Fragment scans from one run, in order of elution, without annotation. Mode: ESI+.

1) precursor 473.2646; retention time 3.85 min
mass/charge | I(rel)
199.0210 | 20
353.1027 | 15
371.1902 | 12
375.1120 | 19
413.0759 | 43
414.2209 | 15
415.1408 | 40
417.2035 | 14
437.3399 | 30
441.2054 | 13
445.1971 | 15
454.2082 | 20
455.1951 | 100
456.1192 | 17

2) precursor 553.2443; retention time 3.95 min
mass/charge | I(rel)
91.8696 | 6
139.0299 | 6
195.0427 | 13
258.0673 | 6
369.1835 | 6
384.3730 | 7
428.2321 | 7
439.1274 | 51
495.1907 | 100
502.7919 | 6
524.7685 | 6
531.5354 | 6
538.4755 | 6
550.3049 | 7

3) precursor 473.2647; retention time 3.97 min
mass/charge | I(rel)
172.0190 | 14
198.9896 | 37
211.1150 | 13
315.3777 | 9
379.0948 | 12
407.3835 | 17
408.3041 | 15
414.4077 | 20
415.3019 | 24
417.3027 | 17
437.3206 | 22
454.3078 | 34
455.3360 | 100
463.5453 | 11

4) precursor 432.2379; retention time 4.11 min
mass/charge | I(rel)
396.2105 | 14
414.2397 | 12
415.1301 | 100

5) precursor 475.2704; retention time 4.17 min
mass/charge | I(rel)
155.0491 | 17
355.2238 | 16
357.1632 | 25
376.8998 | 29
387.2805 | 19
415.2195 | 100
416.2318 | 81
417.1467 | 16
419.3871 | 18
439.5072 | 22
440.3687 | 18
456.4813 | 35
457.3513 | 78
458.3333 | 16

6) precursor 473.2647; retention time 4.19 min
mass/charge | I(rel)
211.0044 | 13
211.9069 | 14
308.3025 | 10
353.2916 | 17
357.0613 | 18
370.6582 | 11
377.1319 | 10
385.1685 | 25
408.7651 | 24
413.2963 | 21
415.1667 | 100
437.1209 | 27
448.9505 | 32
455.2040 | 77

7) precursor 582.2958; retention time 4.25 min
mass/charge | I(rel)
165.0311 | 3
195.0419 | 42
313.1193 | 5
369.1822 | 11
439.1285 | 76
495.1911 | 100

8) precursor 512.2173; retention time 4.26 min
mass/charge | I(rel)
104.1071 | 14
112.0159 | 37
164.9289 | 13
182.0583 | 11
184.0736 | 44
189.0312 | 8
195.0421 | 29
212.0685 | 100
241.0633 | 15
245.0941 | 40
339.0782 | 10
401.2089 | 78
439.1287 | 18
495.1873 | 24

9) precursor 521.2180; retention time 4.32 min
mass/charge | I(rel)
260.0772 | 11
280.2733 | 10
394.1860 | 8
395.2234 | 11
414.1083 | 12
423.1386 | 14
445.1586 | 13
451.0712 | 10
462.5296 | 8
477.2053 | 14
485.3417 | 13
502.4941 | 81
503.3910 | 86
504.3260 | 100

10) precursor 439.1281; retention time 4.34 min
mass/charge | I(rel)
195.0037 | 66
283.1631 | 8
313.1413 | 100
383.0514 | 35

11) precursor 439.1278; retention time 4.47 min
mass/charge | I(rel)
164.9568 | 3
178.9532 | 4
194.9323 | 92
283.0705 | 7
313.0276 | 100
382.9716 | 44

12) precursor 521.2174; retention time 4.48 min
mass/charge | I(rel)
169.0114 | 11
260.1855 | 9
264.1501 | 11
327.1901 | 24
392.3129 | 33
401.0855 | 13
409.1871 | 14
417.2585 | 10
433.2331 | 12
458.8621 | 10
485.1681 | 17
502.4330 | 100
503.3346 | 65
504.2598 | 52

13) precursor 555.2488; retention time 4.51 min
mass/charge | I(rel)
495.1712 | 41
496.1760 | 100
497.2575 | 48

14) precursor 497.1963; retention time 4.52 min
mass/charge | I(rel)
181.0262 | 25
195.0419 | 71
196.0453 | 32
197.0463 | 17
313.1200 | 16
314.1237 | 35
315.1261 | 15
369.1828 | 17
370.1863 | 71
371.1888 | 39
439.1284 | 21
440.1318 | 100
441.1341 | 75
497.1967 | 63

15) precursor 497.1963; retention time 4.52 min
mass/charge | I(rel)
370.1384 | 11
439.1477 | 24
440.0896 | 100
441.0210 | 27

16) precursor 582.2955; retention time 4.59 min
mass/charge | I(rel)
195.0417 | 27
313.1196 | 8
369.1824 | 20
439.1281 | 69
495.1909 | 100

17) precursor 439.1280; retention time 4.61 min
mass/charge | I(rel)
165.0081 | 4
194.9836 | 100
283.1771 | 4
313.1024 | 68
383.0489 | 43
421.3358 | 3

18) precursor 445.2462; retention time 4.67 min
mass/charge | I(rel)
253.2061 | 7
269.1042 | 5
341.0830 | 10
357.2138 | 6
371.2104 | 7
384.8064 | 16
387.2877 | 9
399.3751 | 6
409.2609 | 18
413.2237 | 7
414.1283 | 6
427.1423 | 85
428.3432 | 10
429.0904 | 100

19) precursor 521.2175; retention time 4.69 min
mass/charge | I(rel)
264.2883 | 7
281.1302 | 7
346.4291 | 9
357.3224 | 11
433.3746 | 8
453.3764 | 8
461.2264 | 16
463.1012 | 8
485.2654 | 7
501.5755 | 9
502.4708 | 79
503.3051 | 100
504.3046 | 59
512.9769 | 11

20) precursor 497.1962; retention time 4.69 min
mass/charge | I(rel)
165.0307 | 8
181.0262 | 6
195.0419 | 74
196.0454 | 35
197.0463 | 37
313.1216 | 6
314.1225 | 4
315.1266 | 10
369.1819 | 10
370.1849 | 11
371.1893 | 26
440.1320 | 29
441.1339 | 100
497.1962 | 68

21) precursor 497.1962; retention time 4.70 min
mass/charge | I(rel)
194.9986 | 6
196.0074 | 3
370.1684 | 4
439.1499 | 22
440.1101 | 100
441.0936 | 78

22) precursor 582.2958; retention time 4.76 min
mass/charge | I(rel)
195.0417 | 40
313.1195 | 6
369.1826 | 14
439.1281 | 71
495.1906 | 100

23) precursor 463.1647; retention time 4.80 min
mass/charge | I(rel)
189.0815 | 5
253.1146 | 3
275.0503 | 21
350.9381 | 8
407.0364 | 100
445.2832 | 5
463.1582 | 15

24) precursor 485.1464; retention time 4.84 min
mass/charge | I(rel)
359.1138 | 10
369.2521 | 9
387.2533 | 7
425.1098 | 49
426.1765 | 14
427.2906 | 22
440.2520 | 20
441.1203 | 14
449.2529 | 8
466.4681 | 48
467.3079 | 100
468.3254 | 15
476.0016 | 10
476.8046 | 34

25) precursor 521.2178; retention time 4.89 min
mass/charge | I(rel)
264.3184 | 15
346.2757 | 8
347.3216 | 21
395.2546 | 9
447.2784 | 7
461.1783 | 19
463.1845 | 32
477.2215 | 9
485.3421 | 20
489.3346 | 10
502.4696 | 100
503.3060 | 70
504.2467 | 61
514.8645 | 9

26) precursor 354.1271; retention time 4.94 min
mass/charge | I(rel)
103.0344 | 68
164.1796 | 19
175.1008 | 37
209.9976 | 34
230.0017 | 17
231.1700 | 23
241.1200 | 12
296.1681 | 39
322.1209 | 27
323.0781 | 15
335.1773 | 24
336.1656 | 100
337.2010 | 33
354.1232 | 68

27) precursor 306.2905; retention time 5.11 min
mass/charge | I(rel)
125.1216 | 89
169.0904 | 46
184.1828 | 14
204.1816 | 12
207.2463 | 99
220.7743 | 44
243.8912 | 13
246.9370 | 15
255.8480 | 18
265.0316 | 18
274.1677 | 49
274.9611 | 14
288.2334 | 100
289.2187 | 26

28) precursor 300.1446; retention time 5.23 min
mass/charge | I(rel)
101.0224 | 7
172.1741 | 7
177.0517 | 7
226.1711 | 12
230.1372 | 8
240.2309 | 9
240.9351 | 13
242.1184 | 7
254.1793 | 9
264.1584 | 7
265.3043 | 13
268.3223 | 8
282.1975 | 77
283.1682 | 100

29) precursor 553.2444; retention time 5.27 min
mass/charge | I(rel)
493.1447 | 15
495.1169 | 100
517.4370 | 11
534.5024 | 10
535.3345 | 21
536.2352 | 4
538.0185 | 4
543.7560 | 4
545.0242 | 3

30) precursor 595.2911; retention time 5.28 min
mass/charge | I(rel)
213.0520 | 7
235.1519 | 6
248.2083 | 5
251.1249 | 5
277.8687 | 6
409.1064 | 8
425.1131 | 52
457.3549 | 9
481.1752 | 100
539.2260 | 12
579.2406 | 6

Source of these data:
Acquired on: LTQ Velos ETD
Method: LC-MS/MS lipidomics positive mode
Run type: pooled QC
Dataset: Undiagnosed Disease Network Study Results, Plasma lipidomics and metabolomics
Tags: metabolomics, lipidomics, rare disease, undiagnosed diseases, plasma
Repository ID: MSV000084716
